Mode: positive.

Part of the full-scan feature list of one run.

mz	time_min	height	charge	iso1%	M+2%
322.029	2.91	6.3e1	-	-	-
242.991	2.91	5.4e1	-	-	-
561.915	2.91	5.2e1	-	-	-
284.994	2.92	1.1e2	-	-	-
130.067	2.92	9.7e1	-	-	-
159.971	2.92	8.1e1	-	-	-
183.960	2.92	4.7e1	-	-	-
201.969	2.92	4.1e1	-	-	-
177.056	2.93	4.2e1	-	-	-
140.996	2.95	9.1e1	-	-	-
140.955	2.96	7.7e1	-	-	-
101.508	2.97	5.3e1	-	-	-
298.097	2.98	1.6e2	-	-	-
139.989	2.98	7.1e1	-	-	-
128.955	2.98	5.8e1	-	-	-
244.015	2.98	5.7e1	-	-	-
471.201	2.98	5.6e1	-	-	-
178.992	2.98	4.6e1	-	-	-
359.113	2.99	5.8e1	-	-	-
449.110	2.99	1.5e2	-	-	-
125.967	2.99	5.1e1	-	-	-
667.085	2.99	4.9e1	-	-	-
116.964	2.99	4.2e1	-	-	-
160.081	3.01	5.1e1	-	-	-
149.935	3.01	4.5e1	-	-	-
638.040	3.01	3.9e1	-	-	-
620.877	3.02	4.6e1	-	-	-
916.072	3.03	8.0e1	-	-	-
633.001	3.03	4.5e1	-	-	-
536.135	3.04	1.9e2	1	25	-
398.026	3.04	1.8e2	1	21	52
474.977	3.04	1.0e2	-	-	-
769.985	3.04	8.8e1	-	-	-
1378.035	3.04	8.4e1	-	-	-
794.911	3.04	7.8e1	-	-	-
483.978	3.04	7.8e1	-	-	-
451.981	3.04	7.5e1	-	-	-
714.945	3.04	7.4e1	-	-	-
901.047	3.04	7.4e1	-	-	-
712.954	3.04	7.3e1	-	-	-
1376.038	3.04	7.2e1	-	-	-
396.019	3.04	6.5e1	-	-	-
449.987	3.04	5.9e1	-	-	-
579.072	3.04	5.7e1	-	-	-
623.880	3.04	5.1e1	-	-	-
796.898	3.04	4.6e1	-	-	-
103.060	3.04	3.9e1	-	-	-
114.039	3.04	8.6e1	-	-	-
374.077	3.04	7.9e1	-	-	-
928.003	3.04	7.9e1	-	-	-
316.948	3.04	7.7e1	-	-	-
792.906	3.04	7.0e1	-	-	-
509.959	3.04	6.5e1	-	-	-
763.173	3.04	5.6e1	-	-	-
928.991	3.04	5.4e1	-	-	-
196.049	3.04	5.1e1	-	-	-
921.049	3.04	4.5e1	-	-	-
236.952	3.04	4.4e1	-	-	-
631.877	3.04	4.0e1	-	-	-
927.012	3.04	3.9e1	2	65	-
1379.019	3.04	3.9e1	-	-	-
392.150	3.05	7.0e1	-	-	-
145.050	3.05	6.1e1	-	-	-
690.019	3.05	6.0e1	-	-	-
229.155	3.05	5.6e1	-	-	-
315.930	3.05	4.5e1	-	-	-
250.150	3.07	1.6e2	-	-	-
330.216	3.07	7.9e1	-	-	-
174.990	3.08	4.9e1	-	-	-
383.073	3.09	9.2e1	-	-	-
493.984	3.09	7.7e1	1	22	48
191.036	3.09	7.0e1	-	-	-
778.110	3.10	1.1e2	-	-	-
780.110	3.10	7.9e1	-	-	-
339.086	3.10	8.3e1	-	-	-
318.160	3.10	7.3e1	-	-	-
359.047	3.10	5.7e1	-	-	-
179.025	3.11	1.1e2	-	-	-
121.065	3.11	9.5e1	-	-	-
154.970	3.11	6.7e1	-	-	-
147.935	3.11	6.1e1	-	-	-
389.005	3.12	1.0e2	-	-	-
391.002	3.12	4.8e1	-	-	-
425.053	3.13	1.0e2	1	24	-
384.024	3.13	8.5e1	-	-	-
139.990	3.13	7.5e1	-	-	-
339.994	3.13	7.3e1	-	-	-
140.956	3.13	6.6e1	-	-	-
154.030	3.13	6.6e1	-	-	-
386.016	3.13	4.1e1	-	-	-
209.095	3.14	1.0e2	-	-	-
146.063	3.15	1.5e2	-	-	-
159.093	3.15	8.4e1	-	-	-
188.405	3.15	7.9e1	-	-	-
190.079	3.15	7.4e1	-	-	-
130.064	3.15	5.1e1	-	-	-
192.067	3.15	9.2e1	-	-	-
221.094	3.15	8.9e1	-	-	-
237.089	3.15	8.6e1	-	-	-
281.100	3.15	8.3e1	-	-	-
